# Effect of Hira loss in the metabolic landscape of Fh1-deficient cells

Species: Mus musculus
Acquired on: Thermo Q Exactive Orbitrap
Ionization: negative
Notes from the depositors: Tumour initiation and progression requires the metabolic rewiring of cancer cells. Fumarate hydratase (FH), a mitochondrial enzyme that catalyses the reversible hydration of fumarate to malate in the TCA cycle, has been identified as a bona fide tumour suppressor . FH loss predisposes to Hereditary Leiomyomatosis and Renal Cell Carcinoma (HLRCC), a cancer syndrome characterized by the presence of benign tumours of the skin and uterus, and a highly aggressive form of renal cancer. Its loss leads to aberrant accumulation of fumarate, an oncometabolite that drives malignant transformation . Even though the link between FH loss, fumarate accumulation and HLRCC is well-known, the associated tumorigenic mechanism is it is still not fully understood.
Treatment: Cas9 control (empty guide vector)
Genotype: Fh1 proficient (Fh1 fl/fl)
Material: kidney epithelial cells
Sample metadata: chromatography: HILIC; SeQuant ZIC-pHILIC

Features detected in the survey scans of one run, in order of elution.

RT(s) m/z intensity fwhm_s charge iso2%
728 133.052 3.2e5 338 - -
728 137.941 1.1e5 29 - -
728 152.927 1.0e5 36 - -
728 359.016 9.4e4 9 - -
729 129.033 3.9e5 23 - -
729 421.007 1.0e5 10 - -
730 601.990 1.2e5 35 - -
730 176.930 1.2e5 9 - -
730 221.150 8.7e4 15 - -
731 241.012 7.2e5 8 - -
731 96.967 3.1e5 10 - -
731 323.029 1.7e5 21 - -
731 608.838 1.1e5 13 - -
731 489.994 1.0e5 9 - -
733 189.052 7.3e5 10 1 -
733 116.072 3.6e5 279 - -
733 74.025 1.9e5 145 - -
733 125.900 1.8e5 9 - -
733 149.097 1.2e5 276 - -
733 211.134 1.0e5 13 - -
733 108.046 9.0e4 7 - -
733 270.739 8.5e4 13 - -
734 221.183 2.0e5 281 - -
734 150.980 1.8e5 9 - -
734 123.057 1.5e5 337 - -
734 166.975 1.2e5 6 - -
735 338.989 6.9e5 12 1 9
735 266.959 4.9e5 10 - -
735 364.945 3.3e5 9 - -
735 268.917 1.7e5 9 - -
735 309.006 1.6e5 12 - -
736 535.039 2.7e5 9 - -
736 135.945 2.5e5 49 - -
736 98.967 1.7e5 10 - -
737 125.900 1.7e5 6 - -
738 105.019 1.5e5 280 - -
738 234.914 9.4e4 23 - -
738 96.995 8.8e4 12 - -
740 289.034 6.4e5 14 1 -
740 387.011 1.8e5 15 - -
740 252.925 1.3e5 26 - -
740 141.003 1.1e5 48 - -
740 127.897 1.0e5 12 - -
740 203.056 8.6e4 5 - -
741 480.983 7.6e5 13 1 -
741 289.116 2.3e5 7 - -
742 282.021 6.3e5 9 2 -
742 663.027 2.3e5 8 - -
742 141.264 1.8e5 8 - -
742 125.900 1.6e5 13 - -
742 761.002 1.1e5 7 - -
742 382.551 1.0e5 8 - -
742 587.031 1.0e5 8 - -
742 782.985 8.4e4 7 - -
743 129.033 4.2e5 15 - -
743 685.008 1.2e5 8 - -
743 96.977 9.7e4 12 - -
743 259.013 9.7e4 12 - -
743 219.164 8.4e4 9 - -
744 363.126 1.7e5 43 - -
744 198.992 1.5e5 62 - -
744 172.993 1.4e5 49 - -
745 268.998 1.6e5 9 - -
745 140.011 9.6e4 51 - -
747 184.002 8.2e5 12 - -
747 281.979 1.5e5 13 - -
747 234.969 1.3e5 54 - -
747 172.000 1.1e5 49 - -
748 130.087 6.8e5 265 - -
748 125.900 1.8e5 20 - -
748 155.108 1.1e5 115 - -
748 194.956 1.0e5 15 - -
748 292.917 1.0e5 7 - -
748 370.991 9.7e4 8 - -
749 132.030 1.1e6 8 1 -
749 273.013 2.6e5 8 - -
749 96.973 2.4e5 19 - -
749 268.740 1.9e5 237 - -
749 273.004 1.7e5 9 - -
749 632.783 9.2e4 14 - -
750 136.992 6.8e5 39 - -
750 197.895 5.6e5 59 1 -
751 178.885 5.0e5 59 - -
751 194.901 2.6e5 58 - -
751 362.052 1.7e5 13 - -
751 534.806 1.3e5 15 - -
752 236.984 2.7e5 57 - -
752 536.070 1.8e5 9 - -
752 96.977 1.0e5 12 - -
754 523.059 1.7e5 9 - -
755 500.974 2.8e5 15 - -
755 319.044 2.5e5 15 - -
755 137.025 8.8e4 58 - -
756 454.978 2.0e5 9 - -
757 93.035 1.1e6 19 - -
757 96.977 9.8e4 17 - -
758 118.999 1.4e5 8 - -
759 356.990 4.8e5 13 - -
759 263.476 2.5e5 19 2 -
759 149.009 1.4e5 17 - -
